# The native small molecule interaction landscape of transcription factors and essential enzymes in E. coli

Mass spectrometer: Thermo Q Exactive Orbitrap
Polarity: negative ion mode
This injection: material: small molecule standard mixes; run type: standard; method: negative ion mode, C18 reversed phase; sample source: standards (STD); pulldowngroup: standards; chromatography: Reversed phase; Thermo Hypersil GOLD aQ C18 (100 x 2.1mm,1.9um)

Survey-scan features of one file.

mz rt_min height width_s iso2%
200.911 1.32 6.8e3 8 -
205.033 1.32 6.7e3 8 -
352.848 1.34 1.4e4 21 -
164.997 1.34 1.4e4 74 -
318.873 1.34 1.2e4 33 -
275.104 1.34 1.2e4 13 -
327.039 1.34 7.3e3 9 -
358.830 1.36 1.4e4 22 -
336.841 1.36 1.4e4 29 -
268.907 1.36 1.2e4 18 -
333.839 1.36 1.1e4 9 -
151.937 1.36 7.6e3 17 -
294.038 1.36 7.2e3 11 -
222.976 1.36 6.8e3 9 -
176.951 1.36 6.8e3 12 -
288.902 1.38 1.6e4 90 -
324.865 1.38 1.5e4 22 -
346.836 1.38 1.5e4 46 -
241.029 1.38 1.1e4 17 -
238.941 1.38 7.6e3 8 -
156.011 1.40 8.4e3 10 -
240.917 1.40 7.5e3 10 -
223.930 1.42 1.2e4 40 -
241.896 1.42 9.3e3 13 -
240.903 1.43 2.3e4 84 -
353.829 1.43 1.7e4 12 -
348.091 1.43 1.5e4 4 -
494.771 1.43 9.8e3 11 -
274.903 1.43 9.6e3 19 -
475.088 1.45 1.9e4 25 -
327.072 1.45 1.5e4 6 -
376.878 1.45 1.2e4 36 -
236.906 1.45 9.8e3 18 -
364.833 1.45 9.8e3 10 -
332.875 1.47 2.0e4 120 -
276.884 1.47 1.3e4 13 -
254.906 1.47 1.0e4 30 -
432.809 1.47 1.0e4 30 -
204.946 1.47 9.6e3 24 -
311.045 1.47 9.5e3 7 -
182.905 1.49 2.2e4 115 -
300.870 1.49 2.1e4 77 -
380.843 1.49 1.2e4 13 -
266.890 1.49 1.2e4 10 -
180.950 1.49 8.1e3 6 -
304.880 1.51 2.7e4 118 -
161.023 1.51 2.0e4 30 -
345.839 1.51 1.7e4 16 -
322.908 1.51 9.8e3 18 -
222.930 1.53 9.2e4 104 -
323.083 1.53 2.0e4 27 -
339.007 1.53 1.9e4 15 -
170.958 1.53 1.2e4 10 -
305.066 1.53 1.1e4 14 -
432.822 1.53 1.1e4 5 -
272.865 1.53 9.1e3 7 -
241.217 1.54 1.7e4 113 -
270.906 1.54 1.5e4 73 -
302.103 1.54 1.3e4 15 -
311.013 1.54 1.2e4 41 -
410.992 1.54 1.2e4 26 -
299.857 1.54 1.2e4 36 -
218.903 1.54 1.1e4 13 -
279.920 1.54 1.0e4 13 -
249.061 1.54 1.0e4 10 -
242.943 1.54 1.0e4 32 -
359.011 1.54 1.0e4 17 -
398.968 1.56 1.1e5 5 -
422.936 1.56 1.0e5 5 -
420.938 1.56 1.0e5 5 -
275.019 1.56 9.5e4 16 -
415.959 1.56 8.8e4 4 -
538.878 1.56 8.5e4 5 -
496.905 1.56 8.4e4 5 -
378.910 1.56 8.2e4 4 -
309.958 1.56 7.4e4 5 -
420.951 1.56 7.0e4 4 -
219.926 1.56 5.9e4 5 -
392.943 1.56 5.8e4 4 -
374.946 1.56 5.7e4 4 -
466.911 1.56 5.4e4 5 -
402.076 1.56 5.3e4 28 -
566.873 1.56 5.1e4 4 -
262.932 1.56 5.1e4 5 -
448.913 1.56 4.9e4 4 -
273.076 1.56 4.3e4 13 -
494.906 1.56 4.2e4 5 -
476.908 1.56 3.9e4 5 -
360.900 1.56 3.4e4 5 -
426.887 1.56 3.2e4 4 -
466.943 1.56 3.2e4 5 -
486.898 1.56 2.4e4 4 -
316.911 1.56 1.6e4 12 -
366.033 1.56 1.2e4 5 -
165.924 1.56 1.2e4 7 -
342.895 1.56 1.2e4 14 -
180.988 1.56 1.1e4 28 -
285.080 1.58 7.7e4 82 -
229.050 1.58 1.9e4 38 -
343.016 1.58 1.5e4 59 -
277.035 1.59 3.6e4 18 -
230.986 1.59 1.7e4 61 -
233.154 1.59 1.4e4 92 -
207.952 1.59 1.3e4 22 -
407.046 1.61 7.9e4 6 -
361.050 1.61 7.7e4 14 -
252.923 1.61 5.1e4 96 -
506.976 1.61 3.6e4 6 -
379.051 1.61 3.1e4 5 -
218.947 1.61 1.7e4 69 -
162.954 1.61 1.7e4 7 -
238.942 1.61 1.5e4 37 -
328.902 1.61 1.2e4 16 -
273.040 1.61 1.2e4 57 -
450.986 1.63 5.8e4 6 -
478.981 1.63 3.6e4 4 -
409.044 1.63 3.5e4 4 -
365.068 1.63 3.2e4 6 -
176.010 1.63 3.2e4 6 -
320.888 1.63 3.0e4 109 -
481.014 1.63 2.5e4 4 -
468.997 1.63 2.0e4 13 -
315.022 1.63 1.7e4 56 -
333.839 1.63 1.3e4 20 -
403.079 1.63 1.2e4 15 -
418.071 1.65 2.6e4 24 -
465.002 1.65 1.4e4 6 -
199.097 1.65 1.3e4 47 -
440.810 1.65 1.1e4 26 -
307.067 1.66 1.1e5 5 -
353.073 1.66 9.1e4 4 -
453.003 1.66 8.0e4 5 -
345.065 1.66 7.4e4 5 -
499.008 1.66 7.1e4 5 -
244.998 1.66 6.2e4 5 -
411.028 1.66 5.5e4 5 -
365.030 1.66 4.0e4 34 -
437.025 1.66 3.4e4 4 -
483.029 1.66 3.0e4 4 -
345.025 1.66 2.8e4 7 -
238.839 1.66 1.7e4 27 -
327.038 1.66 1.7e4 4 -
381.035 1.68 4.8e4 4 -
289.072 1.68 3.9e4 22 -
382.806 1.70 2.2e4 60 -
260.922 1.70 2.0e4 86 -
438.815 1.70 1.5e4 24 -
305.030 1.70 1.1e4 11 -
237.895 1.70 1.1e4 12 -
267.058 1.72 3.9e4 24 -
583.157 1.72 2.0e4 9 -
290.879 1.72 1.2e4 5 -
176.928 1.72 1.1e4 11 -
510.145 1.74 3.6e4 14 -
368.023 1.74 1.8e4 24 -
199.133 1.74 1.2e4 11 -
212.901 1.75 9.8e3 15 -
319.046 1.77 4.1e4 8 -
324.853 1.77 2.7e4 113 -
396.018 1.77 1.9e4 19 -
316.911 1.77 1.4e4 36 -
163.075 1.77 1.3e4 47 -
382.844 1.77 1.2e4 22 -
225.905 1.77 1.2e4 22 -
176.951 1.77 9.5e3 7 -
183.935 1.77 9.4e3 5 -
315.078 1.79 2.2e4 14 -
241.029 1.79 1.4e4 12 -
223.930 1.79 1.3e4 28 -
204.946 1.79 1.1e4 27 -
162.954 1.79 1.0e4 18 -
246.920 1.79 9.6e3 9 -
259.119 1.79 9.0e3 9 -
287.056 1.81 2.1e4 14 -
478.793 1.81 1.7e4 58 -
240.897 1.81 1.4e4 35 -
168.903 1.81 1.1e4 8 -
310.907 1.81 1.0e4 8 -
214.934 1.81 9.5e3 13 -
226.902 1.83 2.1e4 118 -
291.077 1.83 1.6e4 14 -
503.120 1.83 1.1e4 8 -
268.877 1.83 8.3e3 7 -
194.929 1.85 2.7e4 86 -
420.804 1.85 2.3e4 76 -
283.892 1.85 8.8e3 6 -
246.901 1.86 1.6e4 21 -
298.861 1.86 1.1e4 8 -
284.268 1.86 8.6e3 8 -
416.092 1.88 2.3e4 24 -
297.862 1.88 1.3e4 20 -
214.920 1.88 1.1e4 10 -
306.876 1.88 1.1e4 23 -
177.957 1.90 1.5e4 78 -
494.789 1.90 1.3e4 12 -
460.784 1.90 1.3e4 14 -
431.131 1.90 1.2e4 20 -
290.880 1.90 1.0e4 8 -
250.939 1.90 9.4e3 11 -
330.860 1.92 1.2e4 14 -
